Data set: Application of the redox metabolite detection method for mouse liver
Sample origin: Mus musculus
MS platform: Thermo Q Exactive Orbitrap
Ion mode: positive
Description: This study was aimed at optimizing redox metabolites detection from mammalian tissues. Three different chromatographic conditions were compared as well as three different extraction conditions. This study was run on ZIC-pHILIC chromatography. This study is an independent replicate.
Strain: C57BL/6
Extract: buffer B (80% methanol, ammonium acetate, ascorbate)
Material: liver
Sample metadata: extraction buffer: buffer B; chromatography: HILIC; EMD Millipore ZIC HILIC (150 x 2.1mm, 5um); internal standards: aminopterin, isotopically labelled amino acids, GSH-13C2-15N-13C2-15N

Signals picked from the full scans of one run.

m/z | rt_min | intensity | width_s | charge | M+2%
161.129 | 9.66 | 4.5e4 | 17 | - | -
460.269 | 9.66 | 4.0e4 | 44 | - | -
464.144 | 9.66 | 2.6e4 | 9 | - | -
338.182 | 9.66 | 2.6e4 | 9 | - | -
342.139 | 9.69 | 1.5e5 | 5 | - | -
156.964 | 9.69 | 1.1e5 | 12 | - | -
227.034 | 9.69 | 6.9e4 | 12 | - | -
154.098 | 9.69 | 4.9e4 | 50 | - | -
252.108 | 9.69 | 4.5e4 | 27 | - | -
150.014 | 9.69 | 4.1e4 | 9 | - | -
236.113 | 9.69 | 3.9e4 | 27 | - | -
207.124 | 9.69 | 3.7e4 | 14 | - | -
166.086 | 9.69 | 3.6e4 | 17 | - | -
185.117 | 9.69 | 2.8e4 | 14 | - | -
102.055 | 9.71 | 2.1e5 | 32 | - | -
425.044 | 9.71 | 1.9e5 | 18 | 1 | -
250.051 | 9.71 | 1.5e5 | 11 | - | -
260.027 | 9.71 | 1.2e5 | 9 | - | -
513.139 | 9.71 | 1.0e5 | 12 | - | -
214.006 | 9.71 | 7.0e4 | 9 | - | -
470.144 | 9.71 | 5.6e4 | 21 | - | -
408.273 | 9.71 | 5.2e4 | 61 | - | -
249.016 | 9.71 | 3.6e4 | 9 | - | -
142.086 | 9.71 | 2.8e4 | 31 | - | -
254.019 | 9.71 | 2.8e4 | 9 | - | -
128.954 | 9.74 | 8.6e4 | 20 | - | -
205.053 | 9.74 | 8.1e4 | 14 | - | -
196.039 | 9.74 | 5.1e4 | 14 | - | -
198.038 | 9.74 | 4.9e4 | 14 | - | -
180.062 | 9.74 | 4.3e4 | 11 | - | -
220.082 | 9.74 | 3.9e4 | 12 | - | -
149.060 | 9.74 | 2.4e4 | 11 | - | -
198.085 | 9.76 | 1.3e5 | 9 | - | -
249.108 | 9.76 | 1.0e5 | 18 | - | -
421.111 | 9.76 | 6.6e4 | 11 | - | -
178.009 | 9.76 | 5.7e4 | 9 | - | -
264.107 | 9.76 | 5.2e4 | 14 | - | -
228.037 | 9.79 | 1.3e5 | 11 | - | -
389.121 | 9.79 | 9.1e4 | 8 | - | -
198.053 | 9.79 | 7.4e4 | 12 | - | -
145.050 | 9.79 | 4.7e4 | 15 | - | -
198.112 | 9.79 | 3.4e4 | 9 | - | -
137.046 | 9.81 | 1.5e5 | 6 | - | -
250.093 | 9.81 | 1.3e5 | 15 | - | -
284.032 | 9.81 | 1.1e5 | 12 | - | -
184.008 | 9.81 | 1.0e5 | 9 | - | -
88.039 | 9.81 | 8.3e4 | 14 | - | -
340.028 | 9.81 | 7.7e4 | 18 | - | -
104.107 | 9.81 | 7.5e4 | 11 | - | -
176.055 | 9.81 | 7.4e4 | 15 | - | -
395.161 | 9.81 | 7.3e4 | 11 | - | -
246.156 | 9.81 | 7.1e4 | 12 | - | -
202.071 | 9.81 | 7.1e4 | 14 | - | -
281.057 | 9.81 | 6.4e4 | 11 | - | -
102.091 | 9.81 | 5.0e4 | 56 | - | -
246.097 | 9.81 | 4.9e4 | 11 | - | -
158.118 | 9.81 | 4.7e4 | 29 | - | -
130.061 | 9.81 | 4.7e4 | 15 | - | -
402.014 | 9.81 | 4.5e4 | 8 | - | -
117.102 | 9.81 | 4.4e4 | 20 | - | -
158.045 | 9.81 | 4.4e4 | 11 | - | -
131.118 | 9.81 | 4.2e4 | 71 | - | -
140.118 | 9.81 | 4.1e4 | 42 | - | -
141.102 | 9.81 | 3.9e4 | 17 | - | -
357.283 | 9.81 | 3.8e4 | 30 | - | -
152.082 | 9.81 | 3.1e4 | 20 | - | -
332.999 | 9.81 | 3.1e4 | 25 | - | -
125.096 | 9.81 | 3.0e4 | 33 | - | -
242.063 | 9.81 | 3.0e4 | 12 | - | -
234.134 | 9.81 | 2.7e4 | 17 | - | -
342.139 | 9.84 | 1.5e5 | 6 | - | -
309.129 | 9.84 | 1.0e5 | 24 | - | -
427.106 | 9.84 | 9.6e4 | 8 | - | -
394.033 | 9.84 | 7.6e4 | 11 | - | -
263.049 | 9.84 | 6.9e4 | 17 | - | -
86.096 | 9.84 | 6.5e4 | 17 | - | -
127.087 | 9.84 | 4.7e4 | 55 | - | -
208.118 | 9.84 | 4.6e4 | 15 | - | -
184.097 | 9.84 | 4.3e4 | 8 | - | -
73.076 | 9.84 | 4.3e4 | 18 | - | -
157.134 | 9.84 | 4.3e4 | 53 | - | -
312.167 | 9.84 | 4.2e4 | 41 | - | -
386.054 | 9.84 | 4.0e4 | 9 | - | -
265.080 | 9.84 | 3.8e4 | 9 | - | -
115.075 | 9.84 | 3.7e4 | 8 | - | -
136.087 | 9.84 | 3.1e4 | 18 | - | -
97.076 | 9.84 | 2.8e4 | 14 | - | -
496.340 | 9.86 | 1.7e5 | 6 | - | -
582.061 | 9.86 | 1.6e5 | 15 | - | -
298.096 | 9.86 | 1.0e5 | 24 | - | -
116.107 | 9.86 | 7.7e4 | 32 | - | -
573.491 | 9.86 | 6.4e4 | 41 | - | -
520.340 | 9.86 | 6.3e4 | 5 | - | -
566.047 | 9.86 | 5.6e4 | 8 | - | -
113.071 | 9.86 | 5.1e4 | 20 | - | -
90.091 | 9.86 | 5.1e4 | 68 | - | -
531.136 | 9.86 | 4.7e4 | 11 | - | -
123.117 | 9.86 | 4.3e4 | 44 | - | -
758.220 | 9.86 | 4.1e4 | 32 | - | -
336.311 | 9.86 | 3.8e4 | 14 | - | -
257.999 | 9.86 | 3.7e4 | 17 | - | -
185.092 | 9.86 | 3.6e4 | 38 | - | -
226.159 | 9.86 | 3.4e4 | 52 | - | -
588.447 | 9.86 | 3.3e4 | 11 | - | -
108.056 | 9.86 | 2.7e4 | 12 | - | -
405.300 | 9.86 | 2.4e4 | 18 | - | -
400.254 | 9.86 | 2.4e4 | 12 | - | -
144.066 | 9.89 | 1.7e5 | 35 | - | -
184.006 | 9.89 | 1.2e5 | 14 | - | -
251.994 | 9.89 | 1.2e5 | 18 | - | -
184.085 | 9.89 | 1.1e5 | 12 | - | -
113.107 | 9.89 | 1.1e5 | 125 | - | -
356.087 | 9.89 | 1.0e5 | 8 | - | -
410.980 | 9.89 | 9.2e4 | 16 | - | -
364.073 | 9.89 | 8.1e4 | 12 | - | -
572.065 | 9.89 | 7.5e4 | 11 | - | -
238.967 | 9.89 | 6.3e4 | 26 | - | -
139.055 | 9.89 | 5.6e4 | 17 | - | -
199.017 | 9.89 | 4.8e4 | 18 | - | -
203.184 | 9.89 | 4.8e4 | 148 | - | -
463.147 | 9.89 | 4.4e4 | 82 | - | -
211.169 | 9.89 | 3.9e4 | 42 | - | -
358.980 | 9.89 | 3.6e4 | 28 | - | -
121.040 | 9.89 | 3.3e4 | 59 | - | -
219.098 | 9.89 | 3.1e4 | 12 | - | -
122.096 | 9.89 | 3.0e4 | 29 | - | -
306.058 | 9.91 | 1.1e5 | 11 | - | -
345.105 | 9.91 | 7.8e4 | 9 | - | -
582.995 | 9.91 | 7.6e4 | 11 | - | -
293.021 | 9.91 | 7.2e4 | 15 | - | -
367.004 | 9.91 | 6.1e4 | 11 | - | -
298.976 | 9.91 | 4.2e4 | 19 | - | -
173.016 | 9.91 | 4.1e4 | 11 | - | -
611.101 | 9.91 | 4.0e4 | 6 | - | -
240.142 | 9.91 | 3.3e4 | 32 | - | -
364.136 | 9.91 | 2.6e4 | 15 | - | -
561.013 | 9.94 | 2.1e5 | 9 | - | -
272.980 | 9.94 | 1.6e5 | 15 | - | -
382.981 | 9.94 | 1.3e5 | 11 | - | -
190.047 | 9.94 | 1.2e5 | 14 | - | -
155.010 | 9.94 | 9.1e4 | 13 | - | -
405.001 | 9.94 | 8.7e4 | 6 | - | -
353.020 | 9.94 | 8.1e4 | 9 | - | -
302.063 | 9.94 | 7.9e4 | 17 | - | -
375.002 | 9.94 | 7.6e4 | 9 | - | -
412.944 | 9.94 | 6.8e4 | 11 | - | -
176.962 | 9.94 | 6.7e4 | 13 | - | -
416.054 | 9.94 | 6.5e4 | 11 | - | -
426.983 | 9.94 | 6.3e4 | 9 | - | -
258.984 | 9.94 | 5.8e4 | 11 | - | -
576.977 | 9.94 | 5.8e4 | 9 | - | -
232.959 | 9.94 | 5.4e4 | 18 | - | -
619.017 | 9.94 | 4.6e4 | 8 | - | -
236.017 | 9.94 | 4.6e4 | 16 | - | -
116.034 | 9.94 | 4.6e4 | 14 | - | -
252.123 | 9.94 | 4.4e4 | 46 | - | -
600.519 | 9.94 | 3.9e4 | 22 | - | -
236.113 | 9.94 | 3.0e4 | 8 | - | -
218.079 | 9.96 | 2.1e5 | 11 | - | -
622.033 | 9.96 | 1.2e5 | 12 | - | -
554.995 | 9.96 | 8.3e4 | 9 | - | -
284.053 | 9.96 | 7.3e4 | 19 | - | -
447.004 | 9.96 | 7.0e4 | 10 | - | -
296.056 | 9.96 | 6.1e4 | 10 | - | -
404.962 | 9.96 | 5.7e4 | 14 | - | -
210.977 | 9.96 | 5.2e4 | 10 | - | -
277.043 | 9.96 | 4.5e4 | 10 | - | -
256.263 | 9.96 | 4.4e4 | 79 | - | -
220.182 | 9.96 | 3.2e4 | 15 | - | -
172.097 | 9.96 | 3.0e4 | 19 | - | -
244.191 | 9.96 | 2.8e4 | 13 | - | -
253.008 | 9.99 | 1.9e5 | 16 | - | -
310.113 | 9.99 | 1.1e5 | 13 | - | -
425.022 | 9.99 | 8.7e4 | 10 | - | -
335.063 | 9.99 | 5.0e4 | 11 | - | -
179.064 | 9.99 | 4.3e4 | 44 | - | -
145.061 | 9.99 | 3.7e4 | 18 | - | -
644.014 | 9.99 | 3.7e4 | 7 | - | -
488.300 | 9.99 | 3.5e4 | 52 | - | -
118.068 | 9.99 | 3.0e4 | 7 | - | -
177.091 | 9.99 | 2.4e4 | 9 | - | -
497.057 | 10.01 | 1.9e5 | 11 | - | -
519.039 | 10.01 | 1.8e5 | 11 | - | -
120.066 | 10.01 | 7.7e4 | 22 | - | -
491.032 | 10.01 | 6.8e4 | 17 | - | -
336.140 | 10.01 | 6.6e4 | 14 | - | -
273.976 | 10.01 | 5.6e4 | 18 | - | -
138.091 | 10.01 | 2.4e4 | 8 | - | -
541.021 | 10.05 | 7.1e4 | 12 | - | -
275.052 | 10.05 | 5.9e4 | 11 | - | -
365.105 | 10.09 | 1.8e5 | 30 | - | -
249.063 | 10.09 | 1.6e5 | 16 | - | -
213.016 | 10.09 | 9.2e4 | 15 | - | -
339.070 | 10.09 | 6.4e4 | 15 | - | -
671.061 | 10.09 | 6.3e4 | 11 | - | -
468.016 | 10.09 | 4.0e4 | 13 | - | -
139.018 | 10.12 | 1.8e5 | 52 | - | -
132.077 | 10.12 | 1.6e5 | 9 | - | -
245.113 | 10.12 | 1.5e5 | 12 | - | -
97.028 | 10.12 | 1.4e5 | 15 | - | -
